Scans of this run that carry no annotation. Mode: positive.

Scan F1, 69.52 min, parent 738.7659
pico m/z 580.8625, int. 18; pico m/z 607.1569, int. 26; pico m/z 607.9015, int. 74; pico m/z 650.9562, int. 13
pico m/z 656.0071, int. 13; pico m/z 673.9838, int. 22; pico m/z 681.0149, int. 17; pico m/z 682.7690, int. 20
pico m/z 683.9142, int. 12; pico m/z 686.0303, int. 22; pico m/z 703.9988, int. 29; pico m/z 720.0876, int. 29
pico m/z 720.9692, int. 100; pico m/z 722.0372, int. 32

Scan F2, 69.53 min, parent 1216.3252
pico m/z 268.2988, int. 4; pico m/z 296.3311, int. 6; pico m/z 300.3242, int. 6; pico m/z 310.3452, int. 4
pico m/z 324.3620, int. 15; pico m/z 328.3564, int. 34; pico m/z 352.3924, int. 11; pico m/z 356.3875, int. 22
pico m/z 562.6271, int. 6; pico m/z 580.6381, int. 100; pico m/z 618.6945, int. 3; pico m/z 636.7004, int. 99

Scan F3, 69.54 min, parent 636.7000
pico m/z 329.3529, int. 7; pico m/z 520.7828, int. 18; pico m/z 575.8326, int. 14; pico m/z 606.8692, int. 6
pico m/z 617.8687, int. 7; pico m/z 618.8987, int. 100; pico m/z 619.8359, int. 20

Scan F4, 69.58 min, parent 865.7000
pico m/z 197.1191, int. 100; pico m/z 198.1042, int. 36; pico m/z 668.8224, int. 20; pico m/z 669.8937, int. 17
pico m/z 680.8387, int. 17; pico m/z 715.8190, int. 16; pico m/z 782.8335, int. 21; pico m/z 783.9028, int. 22
pico m/z 806.8982, int. 23; pico m/z 810.0417, int. 50; pico m/z 833.9142, int. 55; pico m/z 834.9364, int. 26
pico m/z 847.0734, int. 18; pico m/z 848.1091, int. 62

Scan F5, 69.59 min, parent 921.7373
pico m/z 552.8462, int. 34; pico m/z 575.7651, int. 37; pico m/z 576.7437, int. 29; pico m/z 580.8856, int. 100
pico m/z 599.7351, int. 16; pico m/z 600.7294, int. 22; pico m/z 601.7695, int. 23; pico m/z 602.7668, int. 27
pico m/z 622.7552, int. 16; pico m/z 861.9210, int. 25; pico m/z 863.0154, int. 22; pico m/z 903.1643, int. 42
pico m/z 904.1409, int. 65; pico m/z 905.0769, int. 60

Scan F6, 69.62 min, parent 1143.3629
pico m/z 369.2806, int. 32; pico m/z 370.3723, int. 19; pico m/z 564.8176, int. 74; pico m/z 580.8949, int. 100
pico m/z 582.7405, int. 34; pico m/z 583.6945, int. 30; pico m/z 584.7102, int. 15; pico m/z 592.9655, int. 19
pico m/z 685.1818, int. 15; pico m/z 925.3818, int. 14; pico m/z 1041.5785, int. 13; pico m/z 1084.3820, int. 33
pico m/z 1108.4755, int. 16; pico m/z 1126.5803, int. 91

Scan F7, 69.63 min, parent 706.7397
pico m/z 184.1091, int. 2; pico m/z 382.4400, int. 2; pico m/z 622.8988, int. 5; pico m/z 623.9203, int. 5
pico m/z 633.8994, int. 6; pico m/z 651.9241, int. 3; pico m/z 654.8850, int. 11; pico m/z 672.0109, int. 8
pico m/z 672.9182, int. 100; pico m/z 673.8492, int. 3; pico m/z 675.9376, int. 2; pico m/z 688.9272, int. 15
pico m/z 689.9590, int. 30; pico m/z 690.8979, int. 30

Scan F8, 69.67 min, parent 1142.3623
pico m/z 281.1821, int. 19; pico m/z 295.1013, int. 15; pico m/z 530.6169, int. 22; pico m/z 540.4869, int. 30
pico m/z 556.7264, int. 18; pico m/z 582.7694, int. 55; pico m/z 805.0321, int. 72; pico m/z 832.9199, int. 15
pico m/z 891.8973, int. 16; pico m/z 1031.4733, int. 12; pico m/z 1083.4302, int. 20; pico m/z 1097.7784, int. 20
pico m/z 1125.3748, int. 100; pico m/z 1126.6399, int. 16

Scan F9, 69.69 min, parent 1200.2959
pico m/z 580.8568, int. 54; pico m/z 594.8970, int. 9; pico m/z 596.7169, int. 23; pico m/z 597.7662, int. 18
pico m/z 606.8892, int. 5; pico m/z 613.7609, int. 32; pico m/z 614.6746, int. 6; pico m/z 620.8230, int. 100
pico m/z 621.6014, int. 6; pico m/z 639.8028, int. 13; pico m/z 862.0397, int. 8; pico m/z 1112.5594, int. 8
pico m/z 1140.3085, int. 12; pico m/z 1182.5389, int. 19

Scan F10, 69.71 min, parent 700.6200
pico m/z 364.4059, int. 5; pico m/z 390.4251, int. 6; pico m/z 571.8301, int. 2; pico m/z 572.8430, int. 3
pico m/z 580.8288, int. 4; pico m/z 581.8615, int. 33; pico m/z 582.8485, int. 100; pico m/z 583.8896, int. 35
pico m/z 642.9424, int. 2; pico m/z 643.9368, int. 2; pico m/z 665.8896, int. 2; pico m/z 682.0435, int. 12
pico m/z 682.9630, int. 19; pico m/z 683.8268, int. 66

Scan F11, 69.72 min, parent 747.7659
pico m/z 184.1369, int. 6; pico m/z 551.7307, int. 3; pico m/z 553.8645, int. 3; pico m/z 605.8646, int. 3
pico m/z 606.8037, int. 19; pico m/z 687.9468, int. 4; pico m/z 691.9261, int. 5; pico m/z 706.0063, int. 4
pico m/z 711.9171, int. 8; pico m/z 712.9731, int. 4; pico m/z 716.0000, int. 3; pico m/z 729.0763, int. 12
pico m/z 730.0167, int. 100; pico m/z 730.9937, int. 8

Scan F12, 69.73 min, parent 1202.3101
pico m/z 355.2355, int. 3; pico m/z 429.2607, int. 4; pico m/z 503.2190, int. 3; pico m/z 580.8602, int. 44
pico m/z 581.7866, int. 5; pico m/z 596.6638, int. 4; pico m/z 620.9059, int. 5; pico m/z 622.0020, int. 10
pico m/z 622.8940, int. 100; pico m/z 641.7363, int. 18; pico m/z 650.9304, int. 10; pico m/z 678.9320, int. 4
pico m/z 1142.3143, int. 4; pico m/z 1184.6013, int. 7

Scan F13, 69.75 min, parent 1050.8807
pico m/z 463.7057, int. 3; pico m/z 464.5464, int. 61; pico m/z 569.7109, int. 6; pico m/z 581.9649, int. 2
pico m/z 587.0088, int. 5; pico m/z 587.7766, int. 100; pico m/z 632.9065, int. 3; pico m/z 686.8168, int. 5
pico m/z 712.8503, int. 30; pico m/z 740.7876, int. 16; pico m/z 784.8796, int. 14; pico m/z 810.8514, int. 2
pico m/z 1032.4802, int. 3; pico m/z 1033.3538, int. 13

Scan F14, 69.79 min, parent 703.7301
pico m/z 184.1268, int. 8; pico m/z 339.4086, int. 5; pico m/z 364.4279, int. 13; pico m/z 627.9318, int. 4
pico m/z 633.7803, int. 3; pico m/z 643.9743, int. 3; pico m/z 645.9492, int. 9; pico m/z 647.8169, int. 12
pico m/z 661.9033, int. 7; pico m/z 667.9085, int. 18; pico m/z 671.9678, int. 5; pico m/z 684.9400, int. 15
pico m/z 685.9437, int. 100; pico m/z 686.9173, int. 15

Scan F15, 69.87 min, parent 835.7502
pico m/z 471.2998, int. 6; pico m/z 485.3196, int. 9; pico m/z 499.3322, int. 7; pico m/z 513.3443, int. 6
pico m/z 527.3636, int. 9; pico m/z 541.3799, int. 8; pico m/z 555.3930, int. 7; pico m/z 569.4136, int. 6
pico m/z 583.4290, int. 5; pico m/z 611.4563, int. 5; pico m/z 667.5236, int. 8; pico m/z 723.5822, int. 100
pico m/z 779.6451, int. 86; pico m/z 816.8847, int. 7

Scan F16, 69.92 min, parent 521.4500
pico m/z 121.1627, int. 74; pico m/z 135.1285, int. 92; pico m/z 151.1365, int. 37; pico m/z 165.2005, int. 13
pico m/z 220.0850, int. 11; pico m/z 238.2422, int. 23; pico m/z 283.2928, int. 13; pico m/z 447.6549, int. 71
pico m/z 461.6791, int. 13; pico m/z 465.6801, int. 10; pico m/z 485.8213, int. 15; pico m/z 502.8420, int. 46
pico m/z 503.7047, int. 100; pico m/z 504.7373, int. 11

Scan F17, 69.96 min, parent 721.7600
pico m/z 217.2154, int. 6; pico m/z 365.6787, int. 6; pico m/z 424.6585, int. 6; pico m/z 465.7272, int. 5
pico m/z 550.6194, int. 5; pico m/z 578.8176, int. 4; pico m/z 580.8562, int. 5; pico m/z 604.9142, int. 10
pico m/z 663.9509, int. 4; pico m/z 665.8760, int. 6; pico m/z 686.9731, int. 30; pico m/z 703.0364, int. 26
pico m/z 704.0488, int. 61; pico m/z 704.9504, int. 100

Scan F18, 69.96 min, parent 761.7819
pico m/z 184.0729, int. 100; pico m/z 185.0766, int. 13; pico m/z 705.6500, int. 4

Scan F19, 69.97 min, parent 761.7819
pico m/z 184.1631, int. 59; pico m/z 185.1924, int. 10; pico m/z 702.0596, int. 9; pico m/z 703.0076, int. 4
pico m/z 703.8771, int. 7; pico m/z 704.9458, int. 20; pico m/z 705.9205, int. 46; pico m/z 725.9812, int. 13
pico m/z 726.9911, int. 6; pico m/z 734.1453, int. 5; pico m/z 742.9951, int. 24; pico m/z 744.0203, int. 100
pico m/z 744.9908, int. 13

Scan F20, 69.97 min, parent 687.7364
pico m/z 151.1773, int. 3; pico m/z 431.2817, int. 4; pico m/z 519.7072, int. 6; pico m/z 561.8433, int. 4
pico m/z 571.7379, int. 4; pico m/z 589.8823, int. 3; pico m/z 603.7761, int. 5; pico m/z 629.8944, int. 10
pico m/z 631.8325, int. 9; pico m/z 645.9913, int. 7; pico m/z 651.9602, int. 6; pico m/z 668.8730, int. 10
pico m/z 669.9204, int. 100; pico m/z 670.9692, int. 6

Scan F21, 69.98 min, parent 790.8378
pico m/z 184.1542, int. 3; pico m/z 492.7578, int. 3; pico m/z 605.7500, int. 100; pico m/z 606.5522, int. 3
pico m/z 731.0988, int. 2; pico m/z 732.9565, int. 4; pico m/z 733.8777, int. 3; pico m/z 734.8889, int. 7
pico m/z 746.0570, int. 2; pico m/z 755.1501, int. 7; pico m/z 756.0865, int. 4; pico m/z 772.0831, int. 17
pico m/z 773.0680, int. 62; pico m/z 774.0347, int. 20

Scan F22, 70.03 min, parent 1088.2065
pico m/z 484.5186, int. 16; pico m/z 501.6882, int. 9; pico m/z 512.5858, int. 9; pico m/z 526.6190, int. 12
pico m/z 527.6034, int. 11; pico m/z 749.9623, int. 11; pico m/z 953.1035, int. 9; pico m/z 976.3804, int. 9
pico m/z 1028.3029, int. 25; pico m/z 1030.3700, int. 23; pico m/z 1054.4410, int. 9; pico m/z 1056.3923, int. 12
pico m/z 1070.2889, int. 100; pico m/z 1071.2677, int. 42

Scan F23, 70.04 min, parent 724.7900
pico m/z 593.8357, int. 2; pico m/z 606.9210, int. 24; pico m/z 607.9058, int. 29; pico m/z 667.9377, int. 3
pico m/z 668.8452, int. 2; pico m/z 669.8082, int. 20; pico m/z 672.0782, int. 2; pico m/z 676.0446, int. 3
pico m/z 681.8479, int. 2; pico m/z 688.9062, int. 11; pico m/z 689.9507, int. 20; pico m/z 706.1754, int. 8
pico m/z 707.0587, int. 100; pico m/z 708.0217, int. 11

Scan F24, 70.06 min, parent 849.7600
pico m/z 548.6739, int. 40; pico m/z 549.6653, int. 76; pico m/z 550.6913, int. 72; pico m/z 551.6896, int. 40
pico m/z 552.6993, int. 27; pico m/z 575.7313, int. 23; pico m/z 576.7072, int. 63; pico m/z 577.7026, int. 100
pico m/z 578.6879, int. 93; pico m/z 603.7445, int. 21; pico m/z 604.7188, int. 24; pico m/z 793.9886, int. 22
pico m/z 832.1425, int. 22; pico m/z 832.9847, int. 90

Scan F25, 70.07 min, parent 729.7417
pico m/z 390.4484, int. 7; pico m/z 477.6629, int. 8; pico m/z 491.6642, int. 8; pico m/z 505.6706, int. 8
pico m/z 519.6912, int. 8; pico m/z 547.6908, int. 8; pico m/z 561.7830, int. 9; pico m/z 603.7744, int. 9
pico m/z 645.9109, int. 9; pico m/z 671.9167, int. 7; pico m/z 673.9204, int. 9; pico m/z 693.9512, int. 11
pico m/z 711.0310, int. 12; pico m/z 711.9740, int. 100

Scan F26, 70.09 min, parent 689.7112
pico m/z 353.3809, int. 3; pico m/z 509.8683, int. 3; pico m/z 605.9507, int. 3; pico m/z 629.9781, int. 4
pico m/z 631.9183, int. 66; pico m/z 632.8628, int. 4; pico m/z 633.8649, int. 4; pico m/z 639.9034, int. 25
pico m/z 647.9745, int. 4; pico m/z 653.9351, int. 21; pico m/z 658.0364, int. 21; pico m/z 670.9688, int. 19
pico m/z 671.9597, int. 100; pico m/z 672.9229, int. 13

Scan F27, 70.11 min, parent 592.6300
pico m/z 270.3802, int. 51; pico m/z 298.4546, int. 49; pico m/z 326.4897, int. 59; pico m/z 338.5070, int. 54
pico m/z 354.5748, int. 95; pico m/z 364.5598, int. 31; pico m/z 382.6024, int. 100; pico m/z 574.8420, int. 84

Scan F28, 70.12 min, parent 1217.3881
pico m/z 295.1955, int. 5; pico m/z 369.1930, int. 14; pico m/z 580.9075, int. 24; pico m/z 581.9336, int. 38
pico m/z 582.8973, int. 29; pico m/z 631.8921, int. 5; pico m/z 636.9903, int. 30; pico m/z 637.9204, int. 100
pico m/z 639.0142, int. 53; pico m/z 657.8495, int. 9; pico m/z 1088.5336, int. 10; pico m/z 1144.3936, int. 5
pico m/z 1158.5853, int. 6; pico m/z 1200.5760, int. 13

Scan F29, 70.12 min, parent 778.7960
pico m/z 355.2932, int. 15; pico m/z 369.4298, int. 16; pico m/z 509.6902, int. 11; pico m/z 510.6976, int. 51
pico m/z 522.7659, int. 21; pico m/z 538.8444, int. 26; pico m/z 580.8121, int. 14; pico m/z 716.0310, int. 73
pico m/z 723.8414, int. 24; pico m/z 743.1798, int. 15; pico m/z 743.9120, int. 86; pico m/z 760.0240, int. 23
pico m/z 761.0145, int. 100; pico m/z 761.9492, int. 62

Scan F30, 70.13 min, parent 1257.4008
pico m/z 580.8746, int. 40; pico m/z 581.9386, int. 39; pico m/z 650.9254, int. 60; pico m/z 651.9073, int. 60
pico m/z 653.7253, int. 36; pico m/z 654.8950, int. 74; pico m/z 655.8254, int. 79; pico m/z 669.7955, int. 60
pico m/z 670.8384, int. 93; pico m/z 677.0035, int. 63; pico m/z 677.9729, int. 64; pico m/z 696.8760, int. 49
pico m/z 698.8290, int. 48; pico m/z 1239.4092, int. 100

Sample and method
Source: Homo sapiens
Instrument: LTQ Orbitrap Velos
Treatment: mock infection
Method: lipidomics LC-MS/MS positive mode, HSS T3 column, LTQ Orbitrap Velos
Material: primary human airway epithelial cells
Time: 0 h
Title: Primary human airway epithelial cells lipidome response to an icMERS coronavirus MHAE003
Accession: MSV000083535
